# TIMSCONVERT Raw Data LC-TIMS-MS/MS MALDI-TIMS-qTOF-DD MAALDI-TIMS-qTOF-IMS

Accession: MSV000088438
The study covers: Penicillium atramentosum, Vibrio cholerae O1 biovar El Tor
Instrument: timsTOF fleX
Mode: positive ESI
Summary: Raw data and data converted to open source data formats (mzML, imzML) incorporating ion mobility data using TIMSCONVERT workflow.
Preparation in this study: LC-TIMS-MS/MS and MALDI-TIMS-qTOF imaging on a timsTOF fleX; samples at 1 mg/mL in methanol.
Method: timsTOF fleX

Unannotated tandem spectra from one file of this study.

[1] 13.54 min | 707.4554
115.114:46 173.156:57 243.182:32 305.217:31 454.661:32 504.375:48 566.402:35 690.446:40 704.817:32 705.388:71 705.492:100 705.820:46

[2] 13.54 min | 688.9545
101.098:47 115.114:78 117.093:32 300.226:30 425.314:31 475.331:32 683.814:29 684.038:39 684.149:32 686.694:100 686.698:47 686.950:43 687.199:47 688.956:97

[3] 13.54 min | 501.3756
102.090:36 102.095:23 102.129:100 102.130:33 102.132:32 133.089:33 147.086:23 172.986:27 200.243:34 224.883:19 474.253:19 485.340:22 501.377:52 501.380:51

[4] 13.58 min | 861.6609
111.093:48 133.091:30 166.103:19 200.236:68 200.239:28 200.241:100 421.227:31 559.518:27 698.446:16 859.658:16 861.656:33 861.661:39 861.666:19 861.670:28

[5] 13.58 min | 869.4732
97.098:29 99.118:49 101.098:72 111.118:39 114.136:46 115.113:49 127.148:39 129.092:38 141.167:37 867.241:40 867.897:37 869.476:31 869.481:81 869.486:100

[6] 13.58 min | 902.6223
99.081:58 101.096:44 115.077:54 117.093:100 118.095:45 157.106:63 776.770:61 900.147:93 900.502:48 900.592:44 900.645:99 900.654:38 902.614:77 902.633:67

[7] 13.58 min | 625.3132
115.114:31 133.087:22 186.023:28 247.171:26 272.196:23 412.281:38 514.285:30 596.349:24 606.631:26 614.957:20 625.311:83 625.315:100 625.319:46 625.323:43

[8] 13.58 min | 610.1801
115.113:30 148.067:27 260.164:23 299.064:31 355.073:37 355.079:48 356.071:23 357.071:26 577.122:45 577.149:23 579.121:22 610.178:39 610.182:45 610.185:100

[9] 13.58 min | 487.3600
319.233:11 469.324:12 471.339:13 487.358:35 487.361:36 487.365:100

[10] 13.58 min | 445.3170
130.159:24 445.316:100

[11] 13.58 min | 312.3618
312.088:6 312.356:14 312.361:72 312.364:100 312.367:44 312.370:23

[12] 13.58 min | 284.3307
284.329:22 284.331:39 284.334:100 284.337:66 284.342:13

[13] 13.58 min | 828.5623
105.072:27 115.079:47 133.091:30 149.121:35 173.156:27 179.118:37 285.284:30 462.047:49 803.496:27 806.186:78 815.014:32 826.581:42 828.572:100

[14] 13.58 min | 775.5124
101.061:36 115.113:46 133.087:33 402.943:36 451.302:33 676.511:33 684.190:44 766.240:36 771.766:35 773.189:36 773.844:37 773.866:37 775.511:100 775.515:52

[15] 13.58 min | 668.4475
103.076:67 307.233:52 438.797:46 532.014:56 551.333:53 649.914:55 653.674:47 666.467:76 666.699:74 666.801:59 666.809:48 668.447:85 668.451:100 668.455:99

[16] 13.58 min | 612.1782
115.079:48 147.067:40 224.082:47 239.096:47 355.067:44 355.076:100 356.068:52 356.071:40 368.729:77 577.134:84 610.189:66 610.451:41 612.178:57 612.186:53

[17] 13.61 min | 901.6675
227.206:29 229.209:24 734.503:28 777.550:13 897.730:18 899.440:9 899.606:11 901.655:30 901.660:100 901.665:83 901.674:66

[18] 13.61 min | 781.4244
111.121:29 133.089:40 199.138:28 231.194:22 466.146:25 500.390:33 547.366:33 686.441:33 779.476:20 779.485:16 781.419:88 781.423:17 781.428:100 781.432:24

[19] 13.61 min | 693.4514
117.093:100 131.109:53 205.148:58 272.196:58 324.899:76 381.803:71 387.939:52 402.277:71 422.009:65 538.048:49 691.468:48 691.713:53 693.448:49 693.452:61

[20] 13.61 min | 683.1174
101.095:19 108.088:16 173.154:16 186.144:14 314.249:24 366.291:18 437.295:17 629.126:16 664.681:17 681.007:19 681.148:15 681.469:31 681.473:35 683.125:100

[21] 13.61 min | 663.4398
115.114:50 115.116:23 214.155:23 233.181:21 243.175:23 330.745:24 390.954:23 527.384:28 661.426:26 661.783:21 661.796:49 663.439:68 663.443:100 663.447:50

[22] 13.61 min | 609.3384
607.281:5 609.335:14 609.339:71 609.343:100 609.347:69

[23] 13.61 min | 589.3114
96.923:5 367.123:22 589.311:42 589.315:100 589.319:25

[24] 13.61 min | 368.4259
198.191:10 368.423:24 368.426:100 368.429:89

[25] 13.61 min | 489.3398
291.062:11 489.338:38 489.341:100 489.345:30

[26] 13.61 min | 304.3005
212.236:3 212.245:15 213.243:8 304.301:100 304.303:52

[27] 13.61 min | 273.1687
272.157:8 272.159:7 272.206:15 273.166:53 273.169:98 273.172:100 273.174:35

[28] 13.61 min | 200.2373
116.144:3 116.146:10 117.148:1 117.149:1 200.239:67 200.241:100

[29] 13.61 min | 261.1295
190.006:47 261.126:100

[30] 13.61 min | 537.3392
346.228:13 537.341:57 537.345:100

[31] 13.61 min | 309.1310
101.063:19 144.005:16 195.999:14 225.015:16 243.022:16 252.162:11 309.127:19 309.130:23 309.133:56 309.136:100

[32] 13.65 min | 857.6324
99.084:18 255.273:18 792.577:8 793.570:6 857.621:30 857.630:86 857.644:100

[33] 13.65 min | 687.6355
684.410:7 685.261:4 685.444:58 687.634:100 687.642:53

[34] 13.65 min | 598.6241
268.304:4 506.574:4 598.632:100

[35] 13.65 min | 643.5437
100.109:10 109.103:19 355.287:31 567.351:8 587.521:17 598.063:9 611.498:9 640.581:12 641.533:59 641.537:100 641.549:22 641.573:5

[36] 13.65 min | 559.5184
102.130:11 413.322:9 559.518:100

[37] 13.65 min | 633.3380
111.043:15 111.044:17 112.047:16 113.055:12 216.142:19 273.143:13 578.486:12 631.264:11 631.332:7 633.330:31 633.334:16 633.338:100 633.342:44 633.346:67

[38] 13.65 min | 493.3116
95.050:4 98.036:8 111.041:9 142.062:10 357.202:6 425.219:11 491.227:8 491.304:5 491.315:7 491.360:9 491.364:7 493.306:24 493.313:45 493.317:100

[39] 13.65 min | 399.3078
220.112:15 287.134:10 343.130:6 360.318:10 399.307:35 399.310:100 399.313:39

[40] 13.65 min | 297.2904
97.102:29 102.132:35 125.133:19 171.196:12 181.199:11 186.222:59 186.224:30 186.226:38 297.287:19 297.290:100 297.293:90

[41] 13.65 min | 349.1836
95.050:10 129.990:14 133.069:11 232.983:4 349.181:18 349.184:21 349.187:100

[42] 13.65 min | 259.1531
132.992:21 199.004:21 238.073:17 259.151:27 259.153:46 259.156:100

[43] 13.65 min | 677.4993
139.113:40 183.067:38 221.231:28 559.444:6 635.356:30 675.497:45 675.513:98 675.525:46 675.599:12 677.498:100

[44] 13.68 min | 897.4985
99.082:31 101.007:6 108.090:19 117.091:76 159.141:21 233.176:38 894.395:5 894.821:5 895.478:23 895.606:22 895.620:31 897.489:24 897.494:14 897.503:100

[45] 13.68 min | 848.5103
99.084:39 105.072:33 115.077:39 115.113:88 115.114:70 117.091:42 121.064:58 133.089:100 191.112:28 417.312:40 805.200:44 845.530:31 846.922:28 848.514:34

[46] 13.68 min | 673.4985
109.103:15 109.105:17 109.106:11 203.163:21 270.319:8 399.278:10 466.405:17 489.478:10 540.470:8 548.483:13 606.526:9 673.498:26 673.502:46 673.506:100

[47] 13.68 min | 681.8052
97.102:33 97.104:47 103.076:36 115.114:36 214.158:40 243.179:35 272.198:34 283.176:33 345.273:37 375.224:35 388.789:35 681.795:37 681.803:64 681.812:100

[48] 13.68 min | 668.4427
214.158:25 272.204:23 479.997:31 653.423:25 662.788:27 664.119:26 666.454:31 666.467:72 666.471:31 666.703:25 668.435:48 668.443:31 668.447:100 668.451:48

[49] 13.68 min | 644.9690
115.114:54 154.098:66 195.212:54 198.236:64 214.162:70 261.208:79 560.940:79 624.426:54 629.887:56 636.464:83 641.769:93 642.919:66 644.968:55 644.976:100

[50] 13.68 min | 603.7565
121.104:56 173.156:78 211.245:59 215.146:68 243.179:72 267.172:100 285.227:67 286.208:70 372.932:69 422.288:85 494.880:55 572.602:92 601.814:61 602.144:77

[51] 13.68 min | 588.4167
151.037:81 177.113:48 243.182:49 272.198:70 345.261:57 384.817:49 415.290:59 453.214:45 541.238:51 572.716:48 584.052:65 586.844:75 588.414:57 588.422:100

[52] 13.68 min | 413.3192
105.061:16 121.068:14 133.092:20 134.093:19 165.094:18 198.222:15 206.122:7 397.298:3 413.318:22 413.322:25 413.325:100

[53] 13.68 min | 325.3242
97.080:18 97.104:14 111.121:27 125.133:13 143.121:25 268.307:10 282.321:22 283.320:48 308.294:11 325.321:97 325.324:100 325.327:31

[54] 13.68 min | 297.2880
297.252:38 297.282:39 297.293:100 297.301:37

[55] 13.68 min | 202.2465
115.133:10 116.146:74 117.148:39 117.151:32 202.247:100

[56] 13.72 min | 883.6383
101.058:47 101.061:100 107.970:19 145.123:18 173.119:31 228.210:15 229.214:17 317.232:13 362.297:16 577.468:14 881.512:18 881.568:15 881.634:16 883.638:35

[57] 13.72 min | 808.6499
109.100:6 227.182:9 227.194:11 227.201:23 227.206:34 228.203:8 228.208:11 255.230:7 255.235:21 256.243:7 257.239:7 283.264:7 808.652:100 808.661:33

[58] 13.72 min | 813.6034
126.139:1 133.089:1 270.319:1 813.607:100

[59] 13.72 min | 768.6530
97.102:100 131.071:59 177.113:50 283.267:53 497.351:70 591.550:48 734.576:29 752.575:44 766.629:33 766.638:26 766.647:44 768.648:23 768.652:35 768.656:34

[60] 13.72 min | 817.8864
99.084:73 113.134:65 115.116:100 133.087:60 133.089:79 134.093:60 173.156:80 475.844:58 485.336:63 815.199:63 815.497:70 815.997:65 817.890:61 817.895:80

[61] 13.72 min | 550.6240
201.246:1 548.620:2 550.632:100

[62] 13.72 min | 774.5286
99.079:43 101.099:44 115.111:45 115.113:80 115.114:100 117.095:37 173.160:33 330.747:60 514.999:57 723.827:44 756.221:51 760.485:44 774.530:40 774.539:40

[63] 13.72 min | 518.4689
126.092:5 136.114:3 198.155:4 199.151:3 211.183:7 211.185:3 211.187:5 227.128:3 321.329:3 385.183:3 518.465:29 518.469:62 518.472:100 518.476:25

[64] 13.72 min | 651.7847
131.105:37 133.089:56 246.148:36 330.242:45 363.261:35 407.288:34 634.906:37 644.426:36 644.482:39 649.430:50 649.765:100 649.769:33 650.131:63 651.788:41

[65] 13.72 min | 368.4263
368.238:2 368.287:1 368.338:3 368.390:4 368.393:4 368.423:18 368.426:59 368.429:100 368.432:29

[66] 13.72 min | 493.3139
98.034:5 127.039:5 155.074:5 183.099:4 214.123:5 357.202:1 493.317:100

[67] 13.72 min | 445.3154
95.059:3 197.074:2 377.207:3 428.291:1 443.740:1 445.312:41 445.316:100 445.319:41

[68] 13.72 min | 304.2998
212.238:4 212.240:14 212.243:7 212.245:2 213.236:2 304.298:20 304.301:94 304.303:100

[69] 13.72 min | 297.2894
111.118:17 184.209:21 186.224:10 186.226:35 186.228:24 214.255:16 236.246:13 254.289:15 255.288:13 256.266:15 280.267:14 297.287:28 297.293:100

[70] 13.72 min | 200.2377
116.144:7 116.146:9 116.147:1 117.149:1 200.239:87 200.241:100

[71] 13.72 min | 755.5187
115.116:23 272.196:27 330.747:14 388.278:18 731.487:14 732.162:15 749.154:15 753.542:26 753.550:15 755.521:100 755.530:90

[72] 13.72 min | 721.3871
115.113:25 117.091:9 117.093:11 117.095:11 173.158:21 173.160:11 214.158:10 243.179:10 719.458:11 719.713:11 719.717:12 721.384:34 721.392:100 721.397:87

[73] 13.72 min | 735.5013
310.875:13 618.705:12 693.468:13 712.144:28 712.481:18 713.469:13 714.132:12 733.527:13 733.659:12 735.493:100 735.497:76 735.501:41 735.505:30 735.510:18

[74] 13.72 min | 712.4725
214.162:45 301.218:40 652.914:53 668.447:46 679.668:42 687.796:36 688.111:38 688.135:45 690.953:40 698.183:62 710.488:60 710.833:100 710.964:36 712.481:62

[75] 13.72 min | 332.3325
108.084:1 119.088:11 240.270:13 241.276:2 332.333:100

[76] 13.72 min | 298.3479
95.087:2 100.114:2 129.107:1 186.224:4 254.287:2 255.291:3 282.275:1 298.351:100

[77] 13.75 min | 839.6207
769.581:8 837.594:7 839.621:100 839.626:94 839.631:49

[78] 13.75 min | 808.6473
95.087:25 109.103:20 123.121:18 141.164:18 151.156:17 200.241:8 227.201:100 227.206:40 228.208:28 255.238:25 283.267:21 806.577:13 808.652:70

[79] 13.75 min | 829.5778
133.089:15 759.570:8 795.690:11 827.595:16 829.587:100

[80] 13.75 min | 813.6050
113.136:1 130.161:1 227.201:1 768.569:1 797.867:1 811.656:1 811.670:1 811.755:1 813.602:15 813.607:71 813.611:100 813.616:27

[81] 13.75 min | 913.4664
99.082:61 101.061:39 115.111:39 115.113:30 117.091:43 159.117:6 173.156:100 853.438:12 892.539:37 893.252:29 911.609:37 913.461:53 913.471:16 913.476:31

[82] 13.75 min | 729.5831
661.531:4 661.539:3 662.536:3 662.544:3 663.573:4 686.437:4 687.443:4 687.460:4 687.555:3 709.582:4 727.692:3 729.582:37 729.586:100 729.590:38

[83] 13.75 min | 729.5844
97.105:8 200.243:7 459.273:7 519.462:8 661.507:7 662.532:7 663.488:7 685.435:9 686.325:10 695.455:6 727.509:6 729.582:38 729.586:89 729.590:100

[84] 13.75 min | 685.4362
339.294:6 341.186:6 550.372:7 614.499:9 669.542:6 683.591:4 685.427:33 685.431:43 685.435:100 685.439:72

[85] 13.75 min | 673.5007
95.087:10 671.596:6 673.498:79 673.502:38 673.506:100 673.510:72

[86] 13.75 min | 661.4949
95.087:79 390.258:82 434.359:57 439.376:13 559.530:100 612.491:33 659.476:94 659.521:58 659.557:62 661.495:92

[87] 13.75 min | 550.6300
112.121:8 550.632:100

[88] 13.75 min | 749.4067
117.095:41 133.087:40 472.297:45 744.003:35 746.833:50 746.837:31 747.170:63 747.503:64 747.528:33 747.865:46 749.400:46 749.405:35 749.409:100 749.418:79

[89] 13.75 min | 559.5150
218.161:6 559.518:100

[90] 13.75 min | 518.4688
97.104:14 109.100:11 198.158:7 309.300:10 353.268:11 459.300:5 518.465:82 518.469:32 518.472:100 518.476:29

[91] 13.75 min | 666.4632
161.117:44 243.175:80 272.196:47 299.222:45 324.902:46 412.288:44 634.886:44 664.437:64 664.681:47 664.685:79 664.925:45 664.930:85 664.942:43 666.458:100
